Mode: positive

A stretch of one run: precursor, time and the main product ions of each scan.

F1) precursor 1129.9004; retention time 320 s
149.1320:5 195.1413:8 209.1545:5 235.1736:3 237.1859:3 245.2313:3 263.1938:5 323.2708:5 341.2861:15 342.2851:4 359.2946:100 360.3004:19 699.5481:4

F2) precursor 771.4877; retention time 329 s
102.0703:6 115.9650:6 133.0855:7 155.0994:5 177.1153:9 255.2301:11 488.2739:4 769.6434:5 771.4854:100

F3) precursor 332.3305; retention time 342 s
91.0551:75 240.2673:100 241.2712:11 332.3284:72

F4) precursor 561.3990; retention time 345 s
89.0610:5 124.0752:5 133.0876:25 144.0774:9 166.0914:9 219.1747:6 267.0139:5 321.2435:6 337.2030:6 355.2207:7 561.3971:100

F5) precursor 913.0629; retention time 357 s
87.0439:11 89.0595:4 102.0666:5 117.9598:4 124.0799:10 131.0679:5 133.0847:31 144.0749:9 146.0933:14 166.0897:5 175.0901:5 177.1120:23 188.1016:7 221.1366:10 283.2610:100 284.2655:22 295.2646:3 309.1868:3 311.1268:3 377.2159:3 644.0090:3 708.8129:4 726.2055:4 734.8128:4 735.0225:5 743.8354:5 744.0341:3 747.4417:4 771.4250:3 901.7949:4 911.2861:4 911.5139:4

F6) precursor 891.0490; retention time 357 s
87.0454:5 89.0600:14 102.0677:8 124.0802:8 131.0690:3 133.0859:35 134.0880:3 144.0768:3 146.0909:5 166.0900:8 168.1068:4 177.1117:18 188.1024:3 192.1028:3 210.1180:3 283.2636:100 284.2681:21 285.2741:3

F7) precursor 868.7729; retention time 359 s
89.0629:9 102.0657:8 117.0893:6 124.0809:15 133.0856:17 144.0757:11 162.0432:5 177.1141:9 181.0754:4 188.1026:5 221.1331:6 283.2630:100 284.2675:18 309.2825:8 551.3017:7 691.4032:5 700.2181:5 803.6656:5 810.2679:6 819.6925:4 835.9983:5 857.5179:5 857.7692:5 868.7638:65

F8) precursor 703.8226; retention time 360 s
89.0604:33 102.0672:15 124.0808:19 133.0851:30 144.0777:20 166.0910:26 177.1120:38 188.1050:19 283.2627:100 284.2636:20 309.2762:26 657.3685:13 672.9903:21 673.1929:40 673.3941:32 673.5964:23 681.9920:18 682.2051:14 690.6032:46 690.8019:85 691.0023:86 691.2033:50 691.4034:35 691.6082:26 700.0116:16 700.2130:47 700.4080:28 700.6072:15 701.4015:19 701.5672:15

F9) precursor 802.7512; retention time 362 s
89.0600:14 102.0685:7 133.0857:23 144.0750:6 146.0935:4 159.1005:4 166.0901:8 175.0979:3 177.1117:11 183.0583:5 221.1373:6 254.1413:3 283.2625:100 284.2664:21 309.2778:10 310.2843:3 329.2284:4 377.2187:5 646.7827:4 758.0513:6 766.2482:3 766.4454:6 766.6490:4 766.8545:4 775.2454:4 791.4614:3

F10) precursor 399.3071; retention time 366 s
115.9632:19 116.9710:3 117.9596:10 119.0877:3 119.9518:3 126.9706:4 133.9686:7 135.0788:3 244.9200:3 311.2902:4 373.9637:3 377.2034:4 395.9693:4 399.3061:100

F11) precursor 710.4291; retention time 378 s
89.0597:15 133.0829:6 144.0771:5 166.0910:12 283.2644:9 309.2805:11 310.2862:5 507.2765:5 622.0432:6 628.2216:5 699.2022:5 701.4094:6 708.5548:6 710.4282:100

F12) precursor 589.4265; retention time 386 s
124.0793:4 133.0868:11 140.0681:11 144.0750:6 177.1133:13 183.0587:4 210.1144:8 309.1487:7 519.2565:5 558.0201:11 586.4167:5 587.3665:4 587.5523:5 589.4249:100

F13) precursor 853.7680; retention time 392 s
89.0586:7 102.0677:9 133.0855:25 135.1156:5 144.0769:8 166.0921:12 169.0960:6 177.1106:8 210.1159:7 309.1831:5 311.2935:76 312.2940:8 399.1833:9 439.2481:7 524.1841:13 678.7839:6 678.9989:5 687.5980:7 690.3364:5 696.6256:5 842.4986:5 851.8930:6 853.7577:100

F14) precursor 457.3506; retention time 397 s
130.0515:3 162.0213:20 173.0215:2 282.2823:3 399.1777:2 454.4026:2 457.3501:100

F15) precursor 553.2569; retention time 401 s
124.0813:2 133.0817:3 142.9386:9 177.1158:3 311.2921:2 369.3355:2 419.1860:7 473.3342:2 550.6320:25 551.6339:7 553.2564:100

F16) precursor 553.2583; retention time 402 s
87.0454:3 89.0606:4 142.9383:23 151.0731:4 311.2997:4 419.1753:5 550.6271:46 551.6306:20 553.2555:100

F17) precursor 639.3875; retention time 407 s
147.1176:5 337.0247:25 338.0269:3 393.0861:29 394.0889:4 469.1198:6 525.1815:33 526.1841:9 581.2430:100 582.2473:31 583.2485:7 637.3054:38

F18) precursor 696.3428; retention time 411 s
147.1167:5 177.1104:4 283.2611:6 393.0822:4 522.5247:8 525.1829:5 581.2390:13 582.2335:4 637.3099:10 659.2894:100 660.2952:22 669.9828:4 677.2927:4 693.5008:4 694.3862:4 694.5614:4

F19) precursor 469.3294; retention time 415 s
126.0218:3 163.1454:3 187.0364:100 188.0408:15 189.1617:4 205.0486:5 311.2936:9 368.3593:7 386.2967:4 401.2997:4 427.3575:3 467.2983:5 469.3266:24

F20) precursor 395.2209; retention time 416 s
116.9735:45 126.9681:17 131.0013:25 140.0000:19 143.0001:22 145.0164:31 152.9960:23 155.0107:16 156.9803:22 157.0150:23 158.9946:66 160.9908:20 167.0351:26 170.9955:85 173.0098:71 174.9908:100 176.9852:25 177.0049:26 181.0508:27 184.9855:44 185.0095:44 186.9801:28 187.0046:22 187.0262:18 189.0055:78 191.0003:27 195.0667:17 199.0015:38 199.0255:36 203.0224:21 209.0804:19 213.0416:17 313.1662:43 315.1625:19 329.1765:16 331.1750:32

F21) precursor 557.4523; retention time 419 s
144.0744:11 207.0337:24 209.0068:10 223.0652:47 224.0665:10 225.0444:31 226.0439:26 227.0438:11 266.9984:32 270.0028:10 281.0528:33 285.0130:34 286.0136:23 297.0877:12 299.0633:31 300.0602:15 301.0584:10 301.2120:100 302.2119:13 311.2902:12 335.2285:11 355.0703:55 356.0706:43 357.0689:18 358.0696:14 371.1015:11 372.0975:10 519.2520:18 555.3885:15 557.4606:15

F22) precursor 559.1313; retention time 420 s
89.0602:2 223.0638:2 225.0392:2 225.0636:2 227.0490:2 281.0481:2 300.0624:2 301.0591:3 301.2119:8 356.0717:2 357.0665:5 358.0648:2 373.0982:1 519.2626:2 556.4360:2 557.2993:2 557.3823:4 559.1321:100

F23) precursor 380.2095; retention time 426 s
131.0017:23 132.9951:16 140.9918:20 142.9993:25 144.9957:13 145.0150:12 153.0220:27 154.9973:12 155.0138:12 156.9802:16 167.0120:15 167.0356:22 169.0112:14 169.0273:14 170.9958:80 171.0303:14 172.9899:19 174.9898:53 176.9852:16 181.0272:12 181.0504:36 183.0472:15 184.9860:37 185.0107:100 186.9845:14 187.0056:38 189.0047:56 191.0014:17 195.0686:24 199.0018:38 199.0258:59 200.9962:16 201.0223:12 203.0212:18 213.0192:12 213.0423:14

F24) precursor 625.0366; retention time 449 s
477.9898:4 540.0068:11 558.0161:3 622.0283:100 623.0308:17

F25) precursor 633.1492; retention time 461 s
73.0477:1 133.0857:2 166.0930:1 223.0640:4 224.0642:2 225.0460:1 226.0511:1 266.9990:1 267.9969:1 268.9924:1 283.0472:3 287.0059:2 299.0689:1 300.0601:2 301.0604:1 311.2926:1 321.1397:1 329.2412:2 330.2383:1 333.1197:4 345.1260:2 355.0705:4 356.0703:3 357.0671:5 358.0717:2 359.0658:1 360.0236:1 381.1245:1 494.4928:1 629.5152:1 630.5975:2 630.6856:1 631.3881:2 631.4346:2 631.4797:2 633.1496:100

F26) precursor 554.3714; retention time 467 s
133.0852:8 142.9386:21 145.1002:6 175.1495:5 217.0889:6 383.1839:6 550.6277:23 551.3671:5 551.6309:100 552.5112:6 552.6312:29 554.3712:93

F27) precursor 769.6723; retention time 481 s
124.0797:5 148.0049:6 149.9995:5 164.9855:14 179.0007:38 194.9956:29 195.9970:10 196.9780:6 197.0131:25 198.9931:5 210.9905:16 213.0054:22 214.9831:5 229.0037:14 265.0730:5 281.1103:6 435.2752:13 453.3000:5 464.2739:5 466.2883:7 488.2784:21 489.2876:8 601.4417:5 766.2236:6 766.5085:7 767.5026:7 769.6759:100

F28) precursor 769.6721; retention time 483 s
135.1164:6 148.0040:10 164.9852:13 179.0008:24 180.9827:12 194.9946:29 196.9770:10 197.0132:11 210.9932:15 213.0079:21 214.0065:5 214.9867:17 229.0021:14 247.0128:10 277.2174:10 281.1050:17 435.2770:7 436.2787:8 488.2769:36 489.2850:7 519.3619:7 598.4395:7 599.4681:5 601.4369:8 601.4719:8 705.1933:5 767.5217:11 769.6746:100

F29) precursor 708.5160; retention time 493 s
164.9186:28 223.0657:47 225.0685:39 245.1475:41 262.2533:100 287.0079:37 300.0595:40 301.0638:39 302.0629:28 309.2586:35 317.2093:28 323.2712:31 337.2510:41 339.2636:38 355.0727:32 355.2633:59 357.0800:30 361.0219:31 375.0905:32 401.3008:29 412.2807:36 414.2952:33 416.3169:27 430.2953:50 432.0794:37 538.5153:36 695.9911:45 704.9981:84 705.3747:45 705.5263:30 705.5920:38 706.4862:69

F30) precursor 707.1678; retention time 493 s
149.0454:1 167.0524:1 223.0630:2 224.0674:1 225.0451:1 225.0616:1 266.9998:1 268.9951:1 277.2182:1 283.0481:1 286.0096:1 287.0070:2 299.0619:2 301.0602:1 341.0196:1 342.0182:1 343.0181:2 355.0669:4 356.0687:3 357.0669:5 358.0704:2 359.0305:2 360.0295:1 361.0334:1 371.0972:1 372.1042:2 373.1013:3 429.0891:1 430.0957:2 431.0883:1 432.0851:1 704.0909:1 704.7953:1 705.1962:1 705.5516:1 707.1674:100
